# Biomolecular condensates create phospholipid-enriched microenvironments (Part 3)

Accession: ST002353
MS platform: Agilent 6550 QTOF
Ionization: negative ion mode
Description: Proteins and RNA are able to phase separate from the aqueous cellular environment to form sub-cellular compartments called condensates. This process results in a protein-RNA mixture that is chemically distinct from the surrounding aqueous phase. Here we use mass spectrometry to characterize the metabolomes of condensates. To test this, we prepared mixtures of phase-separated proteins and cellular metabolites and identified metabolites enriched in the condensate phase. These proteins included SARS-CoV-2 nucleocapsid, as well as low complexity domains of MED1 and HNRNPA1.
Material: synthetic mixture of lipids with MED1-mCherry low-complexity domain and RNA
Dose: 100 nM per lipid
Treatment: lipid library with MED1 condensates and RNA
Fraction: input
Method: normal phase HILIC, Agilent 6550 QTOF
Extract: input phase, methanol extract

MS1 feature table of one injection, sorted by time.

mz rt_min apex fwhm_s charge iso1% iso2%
1026.926 0.23 2.7e3 10 - - -
838.938 0.27 3.1e3 9 - - -
1215.982 0.27 2.9e3 20 - - -
824.982 0.27 2.8e3 11 - - -
1038.925 0.30 2.9e3 10 - - -
888.935 0.35 2.9e3 14 - - -
938.932 0.43 3.0e3 7 - - -
824.981 0.43 2.9e3 12 - - -
1038.926 0.48 2.4e3 7 - - -
1094.928 0.51 2.9e3 5 - - -
1026.938 0.51 2.9e3 12 - - -
416.036 0.61 4.3e4 4 - - -
389.072 0.61 3.8e4 5 - - -
314.029 0.61 3.8e4 9 - - -
330.026 0.61 3.7e4 7 - - -
356.007 0.61 3.6e4 4 - - -
351.003 0.61 3.6e4 8 - - -
100.934 0.61 3.3e4 9 - - -
171.068 0.61 3.0e4 8 - - -
195.906 0.65 3.4e4 12 - - -
277.180 0.65 3.2e4 14 - - -
192.991 0.66 3.0e4 10 - - -
640.094 0.68 3.5e4 15 - - -
226.995 0.68 3.1e4 10 - - -
352.217 0.71 3.4e4 14 - - -
950.159 0.71 2.7e4 13 - - -
373.014 0.73 3.9e4 10 - - -
100.004 0.73 3.5e4 13 - - -
473.032 0.74 4.2e4 12 - - -
143.082 0.74 3.7e4 11 - - -
244.989 0.74 2.8e4 13 - - -
448.031 0.76 3.9e4 14 - - -
220.989 0.76 3.2e4 14 - - -
135.971 0.76 2.8e4 10 - - -
215.067 0.78 3.5e4 14 - - -
157.123 0.78 3.4e4 13 - - -
138.020 0.78 3.0e4 4 - - -
39.004 0.78 2.9e4 12 - - -
143.108 0.78 2.9e4 13 - - -
168.986 0.80 4.2e4 10 - - -
130.993 0.80 4.0e4 15 - - -
223.134 0.80 3.5e4 14 - - -
102.951 0.88 3.7e4 5 - - -
445.950 0.88 2.9e4 4 - - -
620.874 0.91 3.2e4 4 - - -
421.226 0.93 4.1e4 14 - - -
279.163 0.96 4.1e4 18 - - -
558.241 0.98 3.8e4 18 - - -
506.052 1.04 3.8e4 18 - - -
421.941 1.04 3.7e4 18 - - -
609.328 1.06 3.1e4 9 - - -
396.146 1.13 3.1e4 5 - - -
323.169 1.13 2.8e4 11 - - -
410.161 1.14 2.6e4 4 - - -
124.985 1.16 4.3e4 8 - - -
307.158 1.16 4.2e4 12 - - -
982.992 1.16 2.3e4 10 - - -
194.990 1.18 4.0e4 21 - - -
197.048 1.18 3.1e4 6 - - -
199.007 1.18 2.5e4 4 - - -
244.989 1.18 2.4e4 15 - - -
326.992 1.18 2.1e4 15 - - -
155.071 1.19 4.0e4 11 - - -
183.033 1.19 4.0e4 5 - - -
218.986 1.19 3.3e4 14 - - -
490.989 1.19 3.1e4 8 - - -
130.993 1.19 2.9e4 15 - - -
199.027 1.19 2.7e4 5 - - -
199.061 1.19 2.7e4 8 - - -
276.995 1.19 2.3e4 14 - - -
213.043 1.19 2.3e4 4 - - -
359.001 1.19 1.8e4 8 - - -
425.040 1.19 1.7e4 5 - - -
475.066 1.21 4.2e4 7 - - -
200.003 1.21 4.0e4 5 - - -
433.075 1.21 3.9e4 6 - - -
140.986 1.21 3.4e4 5 - - -
447.092 1.21 2.9e4 6 - - -
475.123 1.21 2.8e4 5 - - -
423.941 1.21 2.0e4 5 - - -
341.007 1.21 1.7e4 5 - - -
373.011 1.21 1.6e4 6 - - -
282.040 1.23 3.3e4 7 - - -
245.986 1.23 2.9e4 14 - - -
492.092 1.23 2.7e4 4 - - -
298.034 1.23 2.3e4 7 - - -
235.953 1.23 1.5e4 4 - - -
489.138 1.23 1.4e4 4 - - -
234.989 1.24 3.9e4 28 - - -
347.005 1.24 3.6e4 34 - - -
376.059 1.24 3.2e4 5 - - -
1035.994 1.24 3.0e4 16 - - -
235.006 1.24 3.0e4 26 - - -
637.091 1.24 2.8e4 4 - - -
625.239 1.24 2.7e4 7 - - -
340.004 1.24 2.6e4 7 - - -
599.250 1.24 2.4e4 7 - - -
639.255 1.24 2.3e4 4 - - -
132.900 1.24 2.1e4 5 - - -
316.040 1.24 2.1e4 4 - - -
